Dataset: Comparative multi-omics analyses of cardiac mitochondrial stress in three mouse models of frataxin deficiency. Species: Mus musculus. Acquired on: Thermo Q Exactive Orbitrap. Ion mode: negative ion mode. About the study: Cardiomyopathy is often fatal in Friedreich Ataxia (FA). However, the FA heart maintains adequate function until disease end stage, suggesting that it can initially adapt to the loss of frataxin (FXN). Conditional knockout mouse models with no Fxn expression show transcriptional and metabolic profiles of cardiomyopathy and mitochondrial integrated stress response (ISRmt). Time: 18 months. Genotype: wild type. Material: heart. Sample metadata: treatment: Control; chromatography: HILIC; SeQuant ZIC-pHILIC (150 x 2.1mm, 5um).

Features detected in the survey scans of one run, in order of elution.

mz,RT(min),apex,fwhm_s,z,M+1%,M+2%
709.030,12.06,1.2e5,7,-,-,-
351.006,12.06,1.1e5,10,-,-,-
268.974,12.06,8.0e4,10,-,-,-
250.973,12.06,6.8e4,11,-,-,-
371.019,12.06,6.6e4,14,-,-,-
85.757,12.06,5.4e4,9,-,-,-
731.011,12.06,4.8e4,7,-,-,-
678.035,12.06,4.3e4,9,-,-,-
157.014,12.06,4.0e4,44,-,-,-
389.030,12.06,3.7e4,13,-,-,-
595.021,12.06,3.6e4,7,-,-,-
387.014,12.06,2.9e4,7,-,-,-
573.038,12.06,2.9e4,6,-,-,-
448.997,12.06,2.9e4,11,-,-,-
222.028,12.06,2.4e4,15,-,-,-
310.994,12.08,1.5e5,10,-,-,-
154.975,12.08,1.3e5,24,-,-,-
390.044,12.08,1.1e5,11,-,-,-
382.093,12.08,5.4e4,8,-,-,-
475.062,12.08,4.3e4,6,-,-,-
163.040,12.08,3.8e4,24,-,-,-
307.044,12.08,3.4e4,11,-,-,-
341.004,12.08,3.2e4,9,-,-,-
189.031,12.08,2.5e4,25,-,-,-
415.041,12.10,1.1e5,11,-,-,-
171.066,12.10,1.1e5,9,-,-,-
171.013,12.10,1.1e5,14,-,-,-
730.078,12.10,8.9e4,9,-,-,-
448.113,12.10,8.8e4,19,-,-,-
349.018,12.10,6.0e4,11,-,-,-
171.041,12.10,5.8e4,18,-,-,-
245.078,12.10,5.2e4,10,-,-,-
370.022,12.10,2.0e4,9,-,-,-
404.991,12.13,9.0e4,15,-,-,-
417.092,12.13,6.3e4,9,-,-,-
752.060,12.13,5.5e4,9,-,-,-
386.983,12.13,4.7e4,16,-,-,-
203.067,12.13,3.6e4,24,-,-,-
111.045,12.13,2.8e4,19,-,-,-
463.097,12.15,1.8e5,11,1,19,-
354.027,12.15,7.1e4,10,-,-,-
580.047,12.15,6.4e4,9,-,-,-
277.013,12.15,5.7e4,24,-,-,-
211.001,12.15,2.9e4,19,-,-,-
94.981,12.17,1.3e5,52,-,-,-
175.038,12.17,4.0e4,9,-,-,-
219.034,12.17,2.6e4,48,-,-,-
80.975,12.17,2.4e4,5,-,-,-
195.906,12.17,2.0e4,6,-,-,-
366.068,12.19,1.3e5,9,-,-,-
384.078,12.19,6.4e4,8,-,-,-
620.018,12.19,5.8e4,8,-,-,-
555.009,12.19,2.9e4,8,-,-,-
223.020,12.19,2.7e4,6,-,-,-
313.044,12.21,6.2e4,11,-,-,-
325.014,12.21,5.5e4,10,-,-,-
498.077,12.21,4.2e4,6,-,-,-
372.971,12.21,3.2e4,8,-,-,-
337.055,12.21,2.8e4,8,-,-,-
405.031,12.21,2.6e4,7,-,-,-
238.108,12.21,2.4e4,8,-,-,-
177.034,12.21,2.2e4,8,-,-,-
168.067,12.21,2.0e4,17,-,-,-
352.997,12.23,1.7e5,10,-,-,-
127.999,12.23,1.5e5,65,-,-,-
598.036,12.23,1.2e5,15,1,15,-
232.010,12.23,1.1e5,9,-,-,-
354.994,12.23,9.4e4,10,-,-,-
409.043,12.23,6.6e4,21,-,-,-
356.992,12.23,6.2e4,10,-,-,-
390.982,12.23,4.7e4,21,-,-,-
589.024,12.23,3.2e4,10,-,-,-
265.057,12.23,2.6e4,5,-,-,-
117.075,12.23,2.6e4,97,-,-,-
96.987,12.23,2.5e4,9,-,-,-
364.985,12.23,2.5e4,7,-,-,-
100.988,12.23,2.2e4,15,-,-,-
124.052,12.23,2.0e4,14,-,-,-
255.075,12.25,2.6e5,15,1,8,-
599.102,12.25,8.9e4,12,-,-,-
659.040,12.25,7.8e4,9,-,-,-
427.053,12.25,6.2e4,15,-,-,-
615.120,12.25,5.9e4,6,-,-,-
475.046,12.25,5.3e4,11,-,-,-
422.954,12.25,4.9e4,10,-,-,-
120.981,12.25,4.3e4,9,-,-,-
151.514,12.25,4.1e4,10,-,-,-
401.005,12.25,3.2e4,9,-,-,-
421.006,12.25,2.9e4,6,-,-,-
208.054,12.25,2.8e4,36,-,-,-
142.014,12.25,2.8e4,28,-,-,-
185.118,12.25,2.1e4,31,-,-,-
158.127,12.25,2.1e4,25,-,-,-
637.058,12.27,2.8e5,9,1,21,-
192.018,12.27,1.4e5,10,-,-,-
157.050,12.27,1.3e5,34,-,-,-
647.064,12.27,9.3e4,7,-,-,-
627.069,12.27,5.2e4,9,-,-,-
264.018,12.27,4.6e4,7,-,-,-
294.993,12.27,3.8e4,20,-,-,-
772.040,12.27,3.4e4,6,-,-,-
365.012,12.27,3.1e4,7,-,-,-
220.083,12.27,2.8e4,32,-,-,-
73.971,12.27,2.4e4,40,-,-,-
142.998,12.27,2.4e4,11,-,-,-
100.012,12.27,2.2e4,6,-,-,-
144.045,12.27,2.1e4,39,-,-,-
337.041,12.27,2.0e4,9,-,-,-
533.066,12.29,2.7e5,9,1,24,-
750.058,12.29,2.4e5,10,1,30,-
425.999,12.29,1.4e5,16,-,-,-
352.082,12.29,6.6e4,9,-,-,-
665.215,12.29,6.3e4,25,-,-,-
449.008,12.29,6.1e4,19,-,-,-
730.062,12.29,5.8e4,11,-,-,-
191.011,12.29,4.9e4,25,-,-,-
426.250,12.29,3.5e4,16,-,-,-
493.026,12.29,2.5e4,5,-,-,-
371.046,12.29,2.5e4,10,-,-,-
725.236,12.29,2.2e4,10,-,-,-
504.000,12.31,2.0e5,17,1,17,-
116.983,12.31,6.9e4,35,-,-,-
152.010,12.31,4.3e4,10,-,-,-
170.082,12.31,3.7e4,394,-,-,-
150.001,12.31,3.7e4,7,-,-,-
180.030,12.31,3.1e4,90,-,-,-
169.087,12.31,2.8e4,73,-,-,-
208.018,12.31,2.6e4,19,-,-,-
435.054,12.33,2.6e5,11,1,17,-
252.018,12.33,2.2e5,17,-,-,-
613.140,12.33,1.9e5,12,1,23,-
453.065,12.33,1.5e5,11,-,-,-
670.057,12.33,1.3e5,11,-,-,-
106.508,12.33,1.0e5,14,-,-,-
387.118,12.33,7.6e4,12,-,-,-
83.014,12.33,6.7e4,17,-,-,-
437.006,12.33,6.1e4,11,-,-,-
147.024,12.33,3.8e4,17,-,-,-
119.039,12.33,3.4e4,52,-,-,-
281.045,12.33,2.9e4,10,-,-,-
204.999,12.33,2.5e4,22,-,-,-
640.031,12.33,2.1e4,12,-,-,-
508.011,12.35,2.5e5,12,1,29,16
85.029,12.35,2.1e5,24,-,-,-
379.028,12.35,1.4e5,11,-,-,-
876.036,12.35,7.2e4,14,-,-,-
666.063,12.35,5.4e4,11,-,-,-
347.002,12.35,5.4e4,22,-,-,-
425.789,12.35,5.2e4,11,-,-,-
94.787,12.35,4.5e4,9,-,-,-
130.999,12.35,4.0e4,22,-,-,-
212.006,12.35,3.8e4,12,-,-,-
426.262,12.35,3.4e4,7,-,-,-
331.007,12.35,3.0e4,29,-,-,-
463.977,12.35,2.9e4,19,-,-,-
192.103,12.35,2.0e4,10,-,-,-
124.999,12.37,2.4e5,5,-,-,-
239.077,12.37,1.6e5,5,-,-,-
134.895,12.37,1.5e5,10,-,-,-
78.957,12.37,1.4e5,9,-,-,-
179.056,12.37,1.3e5,5,-,-,-
154.062,12.37,1.1e5,5,-,-,-
254.034,12.37,9.9e4,6,-,-,-
166.054,12.37,9.6e4,60,-,-,-
131.046,12.37,8.9e4,5,-,-,-
189.040,12.37,7.4e4,7,-,-,-
164.072,12.37,7.2e4,7,-,-,-
164.994,12.37,5.7e4,17,-,-,-
773.085,12.37,4.7e4,10,-,-,-
169.098,12.37,4.7e4,50,-,-,-
100.961,12.37,4.6e4,45,-,-,-
118.005,12.37,2.4e4,11,-,-,-
205.035,12.37,2.2e4,14,-,-,-
361.018,12.40,2.7e5,10,1,11,-
168.991,12.40,1.1e5,12,-,-,-
131.023,12.40,3.6e4,17,-,-,-
165.030,12.40,3.1e4,96,-,-,-
112.988,12.40,2.3e4,27,-,-,-
333.059,12.42,2.7e5,11,1,10,-
875.033,12.42,2.2e5,14,-,-,-
122.025,12.42,2.0e5,51,-,-,-
253.050,12.42,1.7e5,9,-,-,-
356.579,12.42,7.6e4,16,2,28,-
186.041,12.42,6.6e4,14,-,-,-
427.054,12.42,6.3e4,14,-,-,-
159.030,12.42,6.2e4,67,-,-,-
441.033,12.42,5.0e4,21,-,-,-
714.165,12.42,4.6e4,10,-,-,-
403.061,12.42,4.2e4,16,-,-,-
112.012,12.42,3.8e4,22,-,-,-
684.051,12.42,2.6e4,6,-,-,-
143.021,12.42,1.9e4,9,-,-,-
872.082,12.44,7.1e4,7,-,-,-
313.004,12.44,4.8e4,22,-,-,-
897.015,12.44,4.5e4,15,-,-,-
468.058,12.44,4.3e4,10,-,-,-
530.008,12.44,4.2e4,11,-,-,-
442.017,12.44,3.5e4,21,-,-,-
204.051,12.44,3.2e4,9,-,-,-
182.009,12.44,3.1e4,60,-,-,-
118.918,12.44,3.0e4,26,-,-,-
129.970,12.44,2.4e4,11,-,-,-
483.981,12.44,2.3e4,7,-,-,-
628.056,12.46,7.2e4,10,-,-,-
394.021,12.46,4.3e4,12,-,-,-
467.034,12.46,3.3e4,5,-,-,-
610.166,12.46,3.1e4,14,-,-,-
173.129,12.46,3.0e4,10,-,-,-
149.988,12.46,2.8e4,11,-,-,-
172.025,12.46,2.6e4,20,-,-,-
469.060,12.46,2.5e4,7,-,-,-
203.104,12.48,1.7e5,10,-,-,-
91.029,12.48,2.6e4,10,-,-,-
154.026,12.48,2.3e4,26,-,-,-
212.979,12.48,2.3e4,39,-,-,-
434.061,12.50,1.7e5,9,-,-,-
545.981,12.50,1.5e5,7,-,-,-
290.034,12.50,1.2e5,15,-,-,-
190.966,12.50,5.8e4,84,-,-,-
421.039,12.50,5.8e4,11,-,-,-
330.953,12.50,5.0e4,5,-,-,-
150.001,12.50,4.4e4,19,-,-,-
224.113,12.50,3.7e4,9,-,-,-
651.052,12.50,3.3e4,6,-,-,-
439.049,12.50,3.2e4,7,-,-,-
125.900,12.50,2.5e4,10,-,-,-
142.999,12.50,2.3e4,7,-,-,-
416.051,12.52,2.3e5,9,1,18,-
432.045,12.52,1.3e5,7,-,-,-
396.037,12.52,1.2e5,10,-,-,-
774.068,12.52,8.4e4,10,-,-,-
381.967,12.52,7.0e4,5,-,-,-
245.012,12.52,3.6e4,12,-,-,-
177.048,12.52,3.1e4,27,-,-,-
441.069,12.52,2.5e4,7,-,-,-
89.027,12.52,2.2e4,5,-,-,-
163.015,12.52,2.1e4,10,-,-,-
449.054,12.54,1.8e5,5,-,-,-
643.958,12.54,1.3e5,9,-,-,-
454.043,12.54,1.3e5,6,-,-,-
484.053,12.54,1.0e5,6,-,-,-
225.022,12.54,9.0e4,14,-,-,-
485.102,12.54,7.4e4,14,-,-,-
364.011,12.54,6.2e4,5,-,-,-
380.006,12.54,4.0e4,5,-,-,-
451.049,12.54,4.0e4,10,-,-,-
242.047,12.54,3.0e4,6,-,-,-
241.217,12.54,2.7e4,7,-,-,-
92.034,12.54,2.4e4,14,-,-,-
144.038,12.54,2.2e4,23,-,-,-
159.103,12.54,1.9e4,12,-,-,-
189.052,12.56,1.4e5,10,-,-,-
126.003,12.56,1.2e5,6,-,-,-
741.934,12.56,4.9e4,5,-,-,-
399.046,12.56,3.7e4,9,-,-,-
290.000,12.56,3.2e4,28,-,-,-
72.009,12.56,2.4e4,12,-,-,-
121.041,12.56,2.4e4,12,-,-,-
326.989,12.58,2.1e5,10,-,-,-
621.976,12.58,1.7e5,10,-,-,-
236.957,12.58,1.0e5,15,-,-,-
138.980,12.58,9.7e4,15,-,-,-
542.993,12.58,7.3e4,10,-,-,-
117.055,12.58,6.6e4,12,-,-,-
719.952,12.58,6.0e4,12,-,-,-
117.005,12.58,3.2e4,7,-,-,-
100.012,12.58,2.7e4,19,-,-,-
175.946,12.58,2.6e4,36,-,-,-
145.062,12.60,2.7e5,7,-,-,-
444.032,12.60,1.5e5,6,-,-,-
234.941,12.60,1.2e5,28,-,-,-
366.960,12.60,9.8e4,5,-,-,-
218.946,12.60,9.5e4,24,-,-,-
525.002,12.60,7.9e4,14,-,-,-
136.964,12.60,7.5e4,36,-,-,-
421.005,12.60,6.9e4,11,-,-,-
402.995,12.60,6.4e4,5,-,-,-
274.913,12.60,3.5e4,7,-,-,-
237.989,12.60,3.0e4,17,-,-,-
119.976,12.60,2.4e4,10,-,-,-
132.946,12.62,2.3e5,16,-,-,-
298.069,12.62,1.2e5,11,-,-,-
134.943,12.62,7.2e4,18,-,-,-
176.927,12.62,7.1e4,6,-,-,-
252.993,12.62,4.1e4,9,-,-,-
686.052,12.62,3.1e4,19,-,-,-
238.981,12.62,3.1e4,7,-,-,-
292.946,12.62,3.0e4,24,-,-,-
429.050,12.62,3.0e4,17,-,-,-
396.046,12.62,2.4e4,5,-,-,-
156.991,12.64,2.6e5,23,-,-,-
245.007,12.64,2.2e5,11,-,-,-
103.040,12.64,1.6e5,392,-,-,-
420.021,12.64,1.4e5,10,-,-,-
586.854,12.64,1.3e5,14,-,-,-
127.004,12.64,8.2e4,30,-,-,-
684.831,12.64,6.4e4,10,-,-,-
273.038,12.64,6.2e4,10,-,-,-
303.053,12.64,4.7e4,6,-,-,-
167.035,12.64,4.2e4,35,-,-,-
236.978,12.64,3.4e4,9,-,-,-
397.890,12.64,3.1e4,10,-,-,-
371.015,12.64,3.1e4,6,-,-,-
652.756,12.64,2.9e4,16,-,-,-
159.005,12.64,2.9e4,10,-,-,-
118.918,12.64,2.8e4,35,-,-,-
181.062,12.64,2.6e4,23,-,-,-
158.925,12.66,1.6e5,13,-,-,-
178.940,12.66,1.3e5,14,-,-,-
398.886,12.66,1.2e5,11,-,-,-
96.973,12.68,2.1e5,9,-,-,-
96.995,12.68,1.0e5,6,-,-,-
96.945,12.68,9.1e4,7,-,-,-
576.898,12.68,6.0e4,13,-,-,-
96.975,12.68,5.6e4,5,-,-,-
254.034,12.68,5.3e4,11,-,-,-
496.863,12.68,5.2e4,14,-,-,-
198.959,12.68,3.3e4,37,-,-,-
96.958,12.68,3.0e4,10,-,-,-
125.900,12.68,2.7e4,11,-,-,-
112.040,12.70,2.2e5,25,-,-,-
478.922,12.70,1.3e5,13,-,-,-
96.962,12.70,8.4e4,8,-,-,-
308.058,12.70,7.4e4,47,-,-,-
194.958,12.70,7.3e4,14,-,-,-
287.995,12.70,5.2e4,15,-,-,-
706.813,12.70,4.5e4,18,-,-,-
436.828,12.70,3.2e4,35,-,-,-
650.930,12.70,2.8e4,13,-,-,-
73.233,12.70,2.2e4,10,-,-,-
277.014,12.70,1.9e4,10,-,-,-
190.018,12.73,9.7e4,20,-,-,-
608.837,12.73,8.0e4,25,-,-,-
359.015,12.73,5.3e4,13,-,-,-
138.031,12.73,3.6e4,27,-,-,-
177.940,12.73,3.4e4,10,-,-,-
96.976,12.73,3.3e4,19,-,-,-
504.012,12.73,3.0e4,36,-,-,-
380.945,12.73,2.8e4,13,-,-,-
171.041,12.73,2.3e4,40,-,-,-
454.976,12.75,2.9e5,20,1,8,-
261.038,12.75,1.1e5,11,-,-,-
338.989,12.75,5.7e4,22,-,-,-
292.937,12.75,3.8e4,16,-,-,-
392.904,12.75,3.5e4,20,-,-,-
260.125,12.75,3.4e4,9,-,-,-
139.938,12.75,3.0e4,17,-,-,-
294.872,12.75,2.8e4,14,-,-,-
204.999,12.75,2.6e4,28,-,-,-
134.036,12.75,2.6e4,52,-,-,-
151.061,12.75,2.4e4,35,-,-,-
414.886,12.75,2.1e4,37,-,-,-
185.118,12.75,2.0e4,24,-,-,-
178.884,12.77,9.7e4,28,-,-,-
175.025,12.77,9.7e4,14,-,-,-
405.074,12.77,7.8e4,19,-,-,-
552.953,12.77,6.9e4,18,-,-,-
177.047,12.77,2.8e4,26,-,-,-
112.955,12.77,2.8e4,30,-,-,-
163.004,12.77,2.3e4,32,-,-,-
131.091,12.77,2.2e4,6,-,-,-
192.103,12.77,2.1e4,13,-,-,-
185.045,12.77,2.1e4,8,-,-,-
510.859,12.79,1.8e5,31,-,-,-
432.856,12.79,5.9e4,24,-,-,-
289.115,12.79,5.8e4,10,-,-,-
97.974,12.79,4.3e4,21,-,-,-
378.981,12.79,4.1e4,17,-,-,-
386.974,12.79,3.3e4,11,-,-,-
672.912,12.79,3.0e4,15,-,-,-
612.801,12.79,1.9e4,9,-,-,-
96.973,12.81,1.2e5,15,-,-,-
519.052,12.81,6.8e4,17,-,-,-
184.986,12.81,4.5e4,33,-,-,-
304.991,12.81,4.1e4,24,-,-,-
364.985,12.81,4.0e4,13,-,-,-
428.856,12.81,3.8e4,29,-,-,-
122.976,12.81,3.4e4,24,-,-,-
187.987,12.81,3.1e4,32,-,-,-
257.007,12.81,2.9e4,15,-,-,-
385.606,12.81,2.4e4,8,-,-,-
168.005,12.81,2.2e4,16,-,-,-
451.049,12.81,2.1e4,13,-,-,-
174.041,12.81,2.1e4,135,-,-,-
160.025,12.81,2.1e4,10,-,-,-
154.975,12.83,1.5e5,32,-,-,-
252.952,12.83,5.8e4,27,-,-,-
150.001,12.83,3.9e4,38,-,-,-
177.048,12.83,3.2e4,22,-,-,-
728.795,12.83,3.1e4,26,-,-,-
358.948,12.83,2.8e4,13,-,-,-
201.136,12.83,2.7e4,11,-,-,-
193.953,12.83,2.1e4,21,-,-,-
354.984,12.83,2.1e4,15,-,-,-
256.236,12.83,2.0e4,8,-,-,-
574.935,12.85,8.9e4,17,-,-,-
177.004,12.85,4.1e4,28,-,-,-
314.993,12.85,3.2e4,31,-,-,-
199.001,12.85,2.2e4,12,-,-,-
324.973,12.85,2.1e4,13,-,-,-
